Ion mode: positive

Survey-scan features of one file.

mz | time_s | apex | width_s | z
146.164 | 42 | 2.3e2 | 5 | 1
110.000 | 43 | 7.8e2 | 3 | -
223.985 | 43 | 5.1e2 | 3 | -
198.939 | 43 | 3.7e2 | 4 | 1
200.969 | 43 | 3.6e2 | 3 | -
111.010 | 43 | 3.0e2 | 5 | -
182.961 | 43 | 3.0e2 | 4 | -
125.986 | 43 | 2.0e2 | 4 | -
128.019 | 43 | 2.0e2 | 5 | -
224.989 | 43 | 1.9e2 | 4 | -
640.860 | 43 | 1.8e2 | 3 | -
225.987 | 43 | 1.8e2 | 3 | 1
638.861 | 43 | 1.7e2 | 2 | -
426.889 | 43 | 1.5e2 | 3 | -
382.919 | 43 | 1.5e2 | 4 | -
112.007 | 44 | 3.1e2 | 4 | -
151.035 | 44 | 1.8e2 | 5 | -
114.988 | 44 | 1.7e2 | 4 | -
114.101 | 44 | 2.4e2 | 3 | -
336.837 | 46 | 3.3e2 | 2 | -
1224.323 | 47 | 1.5e2 | 3 | -
290.840 | 47 | 3.3e3 | 3 | -
206.878 | 47 | 1.8e3 | 3 | -
542.712 | 47 | 1.3e3 | 3 | -
122.922 | 47 | 1.1e3 | 4 | -
292.842 | 47 | 1.1e3 | 3 | -
458.755 | 47 | 9.7e2 | 3 | -
716.587 | 47 | 8.5e2 | 2 | -
632.631 | 47 | 8.5e2 | 3 | -
544.711 | 47 | 7.2e2 | 3 | -
208.883 | 47 | 6.4e2 | 4 | -
718.585 | 47 | 6.3e2 | 2 | -
800.544 | 47 | 5.7e2 | 3 | -
464.716 | 47 | 5.1e2 | 3 | -
460.754 | 47 | 4.8e2 | 3 | -
884.499 | 47 | 4.5e2 | 2 | -
886.498 | 47 | 4.1e2 | 3 | -
806.507 | 47 | 3.8e2 | 2 | -
550.674 | 47 | 3.2e2 | 3 | -
466.716 | 47 | 2.6e2 | 3 | -
720.582 | 47 | 2.6e2 | 2 | -
794.582 | 47 | 2.5e2 | 3 | -
374.801 | 47 | 2.3e2 | 3 | -
546.711 | 47 | 1.9e2 | 2 | -
291.848 | 47 | 1.6e2 | 3 | -
124.923 | 48 | 2.6e2 | 4 | -
251.026 | 49 | 1.2e3 | 3 | -
181.960 | 49 | 6.4e2 | 2 | -
112.895 | 49 | 5.5e2 | 2 | -
114.894 | 49 | 3.0e2 | 2 | -
210.970 | 49 | 1.9e2 | 2 | -
334.987 | 49 | 1.9e2 | 2 | -
222.984 | 49 | 1.7e3 | 2 | -
208.970 | 49 | 1.1e3 | 3 | -
213.073 | 49 | 5.7e2 | 2 | -
185.030 | 50 | 1.1e3 | 2 | -
323.933 | 50 | 3.9e2 | 2 | -
222.028 | 50 | 1.6e2 | 3 | -
175.114 | 50 | 8.0e2 | 3 | -
147.073 | 50 | 4.8e2 | 3 | -
139.915 | 50 | 2.8e2 | 2 | -
174.894 | 51 | 1.8e2 | 6 | -
104.099 | 51 | 6.6e2 | 4 | -
148.059 | 52 | 4.0e2 | 4 | -
219.023 | 52 | 2.7e2 | 3 | -
455.103 | 53 | 2.4e2 | 3 | -
302.023 | 54 | 3.2e2 | 2 | -
353.074 | 54 | 2.5e2 | 3 | -
323.067 | 55 | 2.7e2 | 2 | -
516.994 | 55 | 2.6e2 | 2 | -
458.171 | 55 | 4.9e2 | 3 | -
117.072 | 55 | 2.2e2 | 2 | -
246.057 | 55 | 1.8e2 | 4 | -
543.114 | 56 | 7.8e2 | 3 | 1
383.071 | 56 | 6.3e2 | 3 | -
723.169 | 56 | 5.8e2 | 2 | -
244.088 | 56 | 4.6e2 | 3 | -
325.104 | 56 | 3.8e2 | 2 | -
783.188 | 56 | 3.7e2 | 2 | -
490.161 | 56 | 3.4e2 | 2 | -
441.088 | 56 | 2.1e2 | 2 | -
127.039 | 56 | 2.1e2 | 4 | 1
279.043 | 56 | 2.0e2 | 2 | -
256.079 | 56 | 1.7e2 | 3 | -
360.143 | 56 | 1.5e2 | 3 | -
664.092 | 56 | 4.7e2 | 3 | 1
482.090 | 56 | 2.9e2 | 3 | -
261.032 | 56 | 2.5e2 | 2 | -
182.030 | 56 | 1.9e2 | 2 | -
177.038 | 56 | 1.8e2 | 2 | -
145.049 | 56 | 1.6e2 | 3 | -
141.018 | 56 | 1.6e2 | 3 | -
124.039 | 56 | 1.6e2 | 2 | -
263.010 | 57 | 5.7e2 | 8 | -
104.105 | 58 | 2.8e2 | 9 | -
435.941 | 61 | 1.6e2 | 15 | 1
435.939 | 62 | 1.6e2 | 4 | 1
318.034 | 71 | 3.4e2 | 23 | -
118.085 | 78 | 2.2e2 | 3 | 1
130.085 | 78 | 1.5e2 | 2 | -
